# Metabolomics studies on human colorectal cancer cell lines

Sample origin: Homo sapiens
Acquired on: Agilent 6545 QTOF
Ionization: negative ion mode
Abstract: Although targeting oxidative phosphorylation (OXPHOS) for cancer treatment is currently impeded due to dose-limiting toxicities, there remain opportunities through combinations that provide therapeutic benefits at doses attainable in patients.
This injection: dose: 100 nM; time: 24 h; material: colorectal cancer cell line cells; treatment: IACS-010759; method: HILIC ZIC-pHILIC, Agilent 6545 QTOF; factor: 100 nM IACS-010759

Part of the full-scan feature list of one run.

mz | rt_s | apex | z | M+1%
242.051 | 984 | 1.2e4 | - | -
121.029 | 985 | 1.6e4 | - | -
417.094 | 986 | 1.3e4 | - | -
74.035 | 986 | 1.3e4 | - | -
350.039 | 986 | 1.2e4 | - | -
562.872 | 987 | 1.5e4 | - | -
361.006 | 988 | 1.5e4 | - | -
679.104 | 988 | 1.4e4 | 1 | 27
560.872 | 989 | 3.2e4 | - | -
161.045 | 989 | 2.0e4 | - | -
435.082 | 989 | 1.2e4 | - | -
188.056 | 991 | 1.3e5 | 1 | 9
188.072 | 991 | 6.2e4 | - | -
231.062 | 991 | 1.9e4 | 1 | 16
560.897 | 991 | 1.5e4 | - | -
657.122 | 991 | 1.9e4 | - | -
143.061 | 993 | 1.3e4 | - | -
283.029 | 993 | 1.1e4 | - | -
635.141 | 994 | 4.9e4 | 1 | 27
328.058 | 994 | 4.5e4 | 1 | 15
307.098 | 995 | 2.2e5 | - | -
613.160 | 995 | 7.2e4 | 1 | 28
304.060 | 995 | 3.5e4 | - | -
305.062 | 995 | 1.6e4 | - | -
260.088 | 995 | 1.1e4 | - | -
306.076 | 995 | 4.3e6 | 1 | 9
272.087 | 995 | 8.9e4 | 1 | 13
305.043 | 995 | 2.2e4 | - | -
272.107 | 996 | 4.6e4 | 1 | 12
228.098 | 996 | 1.5e4 | 1 | 16
254.077 | 996 | 1.3e4 | 1 | 20
143.046 | 997 | 2.7e4 | - | -
304.080 | 997 | 1.8e4 | - | -
321.086 | 998 | 1.2e4 | - | -
288.065 | 999 | 1.7e4 | 1 | 18
88.040 | 1003 | 3.8e4 | - | -
88.052 | 1003 | 1.9e4 | - | -
366.108 | 1005 | 1.5e4 | - | -
71.014 | 1006 | 2.5e4 | - | -
71.024 | 1006 | 1.3e4 | - | -
367.104 | 1007 | 6.7e4 | - | -
367.127 | 1007 | 3.1e4 | - | -
175.024 | 1008 | 2.2e4 | - | -
115.004 | 1008 | 1.3e4 | - | -
122.985 | 1010 | 1.6e4 | - | -
96.970 | 1011 | 1.0e5 | - | -
96.982 | 1011 | 5.5e4 | - | -
244.077 | 1011 | 1.7e4 | - | -
78.960 | 1012 | 5.7e4 | - | -
182.058 | 1012 | 3.7e4 | - | -
182.074 | 1012 | 1.8e4 | - | -
78.970 | 1012 | 3.0e4 | - | -
244.058 | 1013 | 3.5e4 | - | -
95.978 | 1014 | 1.6e4 | - | -
95.962 | 1014 | 2.9e4 | - | -
167.037 | 1014 | 1.2e4 | - | -
177.040 | 1016 | 1.6e4 | 1 | 15
326.129 | 1016 | 1.9e4 | - | -
326.108 | 1017 | 3.3e4 | 1 | 17
146.046 | 1020 | 2.6e6 | 1 | 4
146.075 | 1020 | 3.4e5 | - | -
102.069 | 1020 | 1.1e5 | - | -
147.064 | 1020 | 5.8e4 | - | -
128.049 | 1022 | 7.2e4 | - | -
315.080 | 1022 | 2.3e4 | 1 | 19
148.050 | 1022 | 1.8e4 | - | -
315.100 | 1022 | 1.4e4 | 1 | 18
102.056 | 1023 | 2.2e5 | 1 | 6
128.035 | 1023 | 1.4e5 | 1 | 8
168.028 | 1024 | 1.3e4 | - | -
174.057 | 1024 | 2.8e4 | 1 | 11
174.040 | 1027 | 5.8e4 | - | -
314.096 | 1027 | 1.7e4 | - | -
426.043 | 1032 | 3.1e4 | - | -
426.020 | 1033 | 6.1e4 | - | -
167.044 | 1034 | 1.6e4 | - | -
127.051 | 1035 | 5.2e4 | - | -
127.065 | 1035 | 2.6e4 | - | -
313.112 | 1036 | 1.6e4 | - | -
145.061 | 1037 | 9.5e5 | - | -
145.076 | 1037 | 3.8e5 | - | -
325.124 | 1037 | 7.2e4 | 1 | 18
325.145 | 1037 | 3.8e4 | - | -
319.026 | 1037 | 1.2e4 | - | -
292.057 | 1040 | 1.8e4 | - | -
124.021 | 1043 | 3.9e5 | - | -
132.030 | 1043 | 3.4e4 | 1 | 6
304.089 | 1043 | 1.2e4 | - | -
124.007 | 1043 | 1.1e6 | - | -
79.968 | 1043 | 3.5e4 | - | -
304.069 | 1043 | 2.4e4 | 1 | 13
132.044 | 1043 | 1.6e4 | - | -
126.004 | 1044 | 3.6e4 | - | -
126.016 | 1044 | 2.0e4 | - | -
79.958 | 1045 | 7.0e4 | - | -
271.003 | 1045 | 1.4e4 | 1 | 7
125.023 | 1045 | 1.2e4 | - | -
125.011 | 1046 | 2.7e4 | - | -
606.073 | 1050 | 7.3e4 | - | -
607.076 | 1052 | 1.5e4 | 1 | 29
628.054 | 1053 | 1.1e4 | 1 | 27
214.048 | 1065 | 1.7e4 | - | -
147.030 | 1066 | 3.1e4 | 1 | 8
117.019 | 1067 | 2.0e4 | 1 | 7
147.044 | 1067 | 1.5e4 | - | -
294.903 | 1074 | 1.3e4 | - | -
228.931 | 1074 | 1.1e4 | - | -
188.939 | 1078 | 1.5e4 | - | -
74.025 | 1079 | 1.2e4 | - | -
104.035 | 1083 | 1.4e5 | 1 | 4
104.048 | 1083 | 7.3e4 | - | -
122.967 | 1083 | 1.9e4 | - | -
145.014 | 1100 | 1.2e4 | - | -
101.024 | 1102 | 1.3e4 | - | -
78.969 | 1102 | 1.2e4 | - | -
78.960 | 1102 | 1.9e4 | - | -
96.976 | 1104 | 1.5e4 | - | -
505.987 | 1109 | 5.3e4 | 1 | 15
527.968 | 1110 | 1.5e4 | 1 | 18
333.058 | 1116 | 1.6e4 | - | -
71.024 | 1122 | 1.9e4 | - | -
133.014 | 1123 | 1.2e6 | 1 | 4
133.027 | 1123 | 4.2e5 | 1 | 5
115.016 | 1123 | 9.2e4 | - | -
115.004 | 1124 | 1.9e5 | - | -
89.025 | 1124 | 4.8e4 | 1 | 6
71.014 | 1125 | 4.0e4 | - | -
89.037 | 1125 | 2.4e4 | 1 | 6
135.018 | 1126 | 1.1e4 | - | -
259.017 | 1151 | 2.9e4 | 1 | 12
136.951 | 1154 | 1.2e4 | - | -
174.957 | 1156 | 1.4e4 | - | -
172.973 | 1157 | 7.9e4 | - | -
232.924 | 1158 | 5.4e4 | - | -
232.943 | 1159 | 2.6e4 | - | -
292.891 | 1159 | 1.2e4 | - | -
155.947 | 1159 | 1.1e4 | - | -
173.957 | 1160 | 1.8e4 | - | -
154.947 | 1161 | 9.8e4 | - | -
154.962 | 1161 | 5.3e4 | - | -
172.957 | 1163 | 1.6e5 | - | -
136.937 | 1164 | 2.4e4 | - | -
421.065 | 1165 | 2.3e4 | - | -
221.011 | 1174 | 1.7e4 | - | -
125.024 | 1177 | 1.9e4 | - | -
180.076 | 1178 | 6.6e4 | 1 | 19
154.062 | 1178 | 3.3e4 | - | -
154.077 | 1178 | 1.8e4 | - | -
239.022 | 1178 | 1.6e4 | - | -
359.139 | 1179 | 6.9e4 | - | -
87.021 | 1179 | 2.4e4 | - | -
61.989 | 1179 | 1.8e4 | - | -
283.029 | 1179 | 1.7e4 | 1 | 15
179.056 | 1180 | 2.6e6 | 1 | 5
179.088 | 1180 | 3.3e5 | - | -
201.037 | 1181 | 1.5e4 | 1 | 11
359.118 | 1181 | 1.3e5 | 1 | 14
117.019 | 1181 | 1.3e4 | - | -
161.045 | 1182 | 9.0e4 | - | -
161.060 | 1182 | 4.4e4 | 1 | 8
141.019 | 1182 | 1.2e4 | - | -
87.009 | 1184 | 4.8e4 | 1 | 6
99.009 | 1185 | 2.1e4 | 1 | 7
249.027 | 1202 | 3.7e5 | - | -
249.993 | 1228 | 5.0e4 | - | -
61.003 | 1239 | 1.4e4 | - | -
191.019 | 1246 | 3.6e4 | - | -
160.949 | 1247 | 1.6e4 | - | -
191.036 | 1248 | 1.8e4 | - | -
249.022 | 1252 | 4.4e5 | - | -
60.994 | 1266 | 2.8e4 | - | -
259.012 | 1282 | 1.3e4 | - | -
249.993 | 1326 | 4.7e4 | - | -
352.076 | 1345 | 1.4e4 | - | -
288.949 | 1346 | 1.2e4 | - | -
249.993 | 1364 | 3.7e4 | - | -
249.015 | 1371 | 4.2e5 | - | -
155.947 | 1373 | 1.4e4 | - | -
292.891 | 1375 | 1.7e4 | - | -
136.951 | 1389 | 1.5e4 | - | -
172.958 | 1393 | 1.9e5 | - | -
154.962 | 1394 | 5.9e4 | - | -
136.937 | 1394 | 2.8e4 | - | -
232.943 | 1395 | 2.8e4 | - | -
232.924 | 1396 | 5.6e4 | - | -
154.947 | 1397 | 1.1e5 | - | -
310.902 | 1397 | 1.2e4 | - | -
173.957 | 1398 | 2.3e4 | - | -
198.954 | 1401 | 1.2e4 | - | -
173.974 | 1402 | 1.1e4 | - | -
174.957 | 1406 | 1.5e4 | 1 | 9
172.973 | 1412 | 9.8e4 | - | -
117.928 | 1446 | 1.5e4 | - | -
195.905 | 1452 | 5.2e4 | - | -
195.922 | 1452 | 2.7e4 | - | -
272.882 | 1453 | 6.5e4 | - | -
272.903 | 1453 | 3.2e4 | - | -
248.997 | 1454 | 4.3e5 | - | -
196.906 | 1454 | 2.6e4 | - | -
176.895 | 1455 | 4.1e4 | - | -
